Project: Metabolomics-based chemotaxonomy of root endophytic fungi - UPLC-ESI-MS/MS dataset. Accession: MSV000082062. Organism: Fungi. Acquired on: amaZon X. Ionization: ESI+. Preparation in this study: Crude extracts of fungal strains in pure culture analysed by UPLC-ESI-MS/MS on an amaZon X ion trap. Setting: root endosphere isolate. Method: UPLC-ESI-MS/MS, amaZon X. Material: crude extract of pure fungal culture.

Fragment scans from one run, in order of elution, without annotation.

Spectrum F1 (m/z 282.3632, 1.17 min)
vs, >50%: [247.225 265.263]
s, 15-50%: [135.116 149.093 226.040 248.236 263.133]
m, 4-15%: [107.110 121.112 123.133 125.113 137.091 139.107 151.154 163.186 165.107 177.168 191.150 237.079 245.204 251.093 266.177]

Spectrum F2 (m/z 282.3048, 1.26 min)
vs, >50%: [247.234 265.210]
s, 15-50%: [135.084 149.133 163.145 226.044 248.262 263.202]
m, 4-15%: [107.123 109.107 123.087 137.112 139.132 153.153 165.156 170.120 177.118 191.136 212.236 236.976 264.194 266.225]

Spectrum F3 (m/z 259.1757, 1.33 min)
vs, >50%: [173.966]
s, 15-50%: [173.068 187.120 221.054 240.060 240.955 241.179]
m, 4-15%: [101.036 108.034 121.142 144.026 181.106 194.133 213.076 215.115 215.995 219.209 225.959 226.837 235.772 239.029 257.022]

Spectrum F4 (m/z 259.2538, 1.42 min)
vs, >50%: [173.976]
m, 4-15%: [117.116 139.076 144.129 145.085 159.115 163.164 187.068 198.979 199.990 211.147 215.221 221.063 231.178 235.955 236.220 238.088 240.002 241.100]
w, <4%: [132.030 243.213 252.214]

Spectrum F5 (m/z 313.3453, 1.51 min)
vs, >50%: [109.151 252.984 257.308 295.034 297.167]
s, 15-50%: [107.084 125.085 130.166 137.091 148.116 165.214 169.053 172.194 203.151 225.212 237.073 240.147 248.959 259.147 266.055 281.960 295.245]

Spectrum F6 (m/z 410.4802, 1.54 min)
vs, >50%: [190.036 283.127]
s, 15-50%: [162.066]
m, 4-15%: [149.053 163.150 175.135 283.309 284.062 285.120 287.180 288.186 288.966 289.221 299.184 301.273 313.157 327.329 363.747 364.114 392.812 393.154 393.408]

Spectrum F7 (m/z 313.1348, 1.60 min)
vs, >50%: [257.203 293.176]
s, 15-50%: [103.084 109.108 137.142 161.022 165.068 187.222 195.147 219.165 237.138 250.810 251.121 253.956 255.944 270.928 285.855 295.219 295.990 297.051 307.084]
m, 4-15%: [177.040]

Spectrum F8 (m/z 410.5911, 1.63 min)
vs, >50%: [190.059 283.142]
s, 15-50%: [162.079 231.243 284.123 289.076 391.146 393.264]
m, 4-15%: [149.084 157.175 163.035 191.022 205.160 245.263 267.134 299.228 325.166 364.110 366.863 377.301 381.357 392.090]

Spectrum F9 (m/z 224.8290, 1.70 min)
vs, >50%: [165.048 181.129 183.897 195.026 200.934 205.073 207.120]
s, 15-50%: [100.093 113.084 140.022 141.990 147.116 162.993 173.116 176.053 190.991 195.187 205.244 205.968 207.959 210.897]
m, 4-15%: [121.144]

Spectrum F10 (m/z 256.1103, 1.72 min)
vs, >50%: [219.178 237.163]
s, 15-50%: [149.055 213.027 220.144 236.809 239.109]
m, 4-15%: [135.000 137.142 138.991 148.178 150.144 155.897 163.114 184.092 190.897 197.209 199.234 226.226 231.741 238.183 240.018]

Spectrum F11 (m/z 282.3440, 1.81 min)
vs, >50%: [247.249 265.232]
s, 15-50%: [135.118 226.039 248.185 263.240]
m, 4-15%: [109.137 123.164 149.134 150.105 151.164 153.123 163.187 165.139 177.166 191.201 195.164 212.176 237.099 245.114 245.270 266.264]

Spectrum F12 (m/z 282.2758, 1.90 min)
vs, >50%: [247.216 265.233]
s, 15-50%: [121.089 135.141 149.118 163.113 226.049 248.180 263.178]
m, 4-15%: [109.103 111.150 123.165 139.085 165.122 177.191 180.986 198.168 216.116 227.032 245.229 264.245 266.174]

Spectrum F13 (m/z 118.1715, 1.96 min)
vs, >50%: [108.052]

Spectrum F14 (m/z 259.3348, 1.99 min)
vs, >50%: [173.938 240.094]
s, 15-50%: [117.056 168.897 187.225 189.209 201.003 203.178 230.147 236.834 241.039 242.075]
m, 4-15%: [102.133 123.116 146.999 173.209 205.178 221.124 223.194 235.753 239.023 239.816]

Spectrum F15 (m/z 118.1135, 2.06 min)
vs, >50%: [118.330]

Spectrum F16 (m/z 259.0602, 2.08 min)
vs, >50%: [173.956]
s, 15-50%: [203.052 218.024 235.022 238.912 240.160 242.072]
m, 4-15%: [103.054 144.006 197.991 201.209 205.092 213.084 214.133 214.895 221.092 229.052 231.085 239.177 239.861 241.103 256.991]

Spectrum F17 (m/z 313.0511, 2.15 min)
vs, >50%: [171.146 198.991 219.193 239.053 251.982 257.268 266.121 277.096 293.122 294.201]
s, 15-50%: [117.133 137.109 165.059 194.956 209.100 248.785 261.178 267.234 269.084 292.223 295.227 297.158]

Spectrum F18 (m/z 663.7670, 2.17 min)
vs, >50%: [551.271 607.359]
s, 15-50%: [495.247 496.217 552.265 608.289]
m, 4-15%: [495.416 497.222 523.928 552.479 553.298 598.765 602.960 609.151 616.556 619.047 645.125]
w, <4%: [603.491 603.949 617.613 627.802 645.826]

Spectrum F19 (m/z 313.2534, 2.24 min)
vs, >50%: [109.112 123.101 137.101 294.957]
s, 15-50%: [171.209 177.131 221.115 224.116 237.238 238.147 239.043 240.132 243.897 249.115 252.909 253.928 269.747 283.053 296.109 296.339 297.201 298.928]

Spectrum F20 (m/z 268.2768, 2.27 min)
vs, >50%: [249.178 251.144]
s, 15-50%: [101.122 130.053 139.106 149.078 159.158 178.973 180.982 189.022 204.054 207.155 209.014 218.178 220.920 223.121 230.990 233.182 239.105 250.059]
m, 4-15%: [103.035 114.960]

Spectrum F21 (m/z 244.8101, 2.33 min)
vs, >50%: [120.067 215.100]
s, 15-50%: [115.147 165.039 166.057 183.209 186.241 187.103 199.243 204.834 217.022 219.870 222.023 224.022 226.090 227.112]
m, 4-15%: [125.146 144.084 153.178 184.022 197.147 200.053]

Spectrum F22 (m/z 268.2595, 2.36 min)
vs, >50%: [248.081 249.075 251.113]
s, 15-50%: [101.129 145.084 153.131 156.113 167.955 181.101 189.116 191.106 203.113 219.022 220.959 222.022 222.840 230.961 232.881 233.169 237.116 246.804 248.301]

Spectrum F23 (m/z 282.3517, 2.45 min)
vs, >50%: [247.228 265.216]
s, 15-50%: [163.169 226.081]
m, 4-15%: [109.129 111.141 123.165 124.969 135.091 149.125 153.150 165.198 177.170 181.178 191.219 195.084 236.995 248.200 263.134 264.235 266.207 280.763]

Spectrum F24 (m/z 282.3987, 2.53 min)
vs, >50%: [247.220 265.234]
s, 15-50%: [135.139 177.120 226.008]
m, 4-15%: [121.135 123.145 133.175 149.121 151.166 163.117 167.184 185.054 191.162 205.091 207.191 212.195 248.252 263.115 263.268 264.186 266.192]

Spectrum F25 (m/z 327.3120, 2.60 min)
vs, >50%: [249.095 291.113 309.083]
s, 15-50%: [213.084 231.098 250.086 273.090]
m, 4-15%: [171.156 185.179 195.109 203.069 214.075 232.169 274.103 292.013 310.073 311.130]
w, <4%: [129.084 196.110 267.077 308.209 324.662]

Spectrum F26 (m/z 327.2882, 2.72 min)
vs, >50%: [249.055 273.104 291.072 309.101]
s, 15-50%: [171.109 185.026 203.121 213.043 231.051 241.139 282.177 308.108 310.137 311.115]
m, 4-15%: [126.084 146.116 183.022 239.219 255.021 280.008 285.710 325.234]

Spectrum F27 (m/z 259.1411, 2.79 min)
vs, >50%: [173.971]
s, 15-50%: [128.897 184.147 240.063 257.299]
m, 4-15%: [131.054 139.053 152.127 177.115 197.116 198.210 202.115 207.190 207.897 218.959 221.208 227.740 230.182 239.037 241.208 241.959 251.867]

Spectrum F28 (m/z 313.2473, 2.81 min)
vs, >50%: [295.133 297.121]
s, 15-50%: [101.061 113.084 133.132 137.178 156.139 172.210 177.022 184.147 196.241 209.044 215.084 237.147 251.777 254.178 256.147 257.180 267.054 271.969 293.804 297.334]

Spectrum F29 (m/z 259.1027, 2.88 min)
vs, >50%: [173.965]
s, 15-50%: [187.061 215.154 240.132 241.843]
m, 4-15%: [103.117 113.105 139.147 146.099 151.116 171.022 191.209 203.116 207.803 219.147 226.959 228.240 229.149 230.235 231.084 233.927 247.772]

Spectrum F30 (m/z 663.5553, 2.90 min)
vs, >50%: [551.280 607.319]
s, 15-50%: [495.250 496.191 552.269 608.282]
m, 4-15%: [551.861 607.675 615.965 617.641 618.466 618.823 625.947 628.304 636.380 642.621 643.358 644.578 646.680]
w, <4%: [583.880 608.745 620.835]
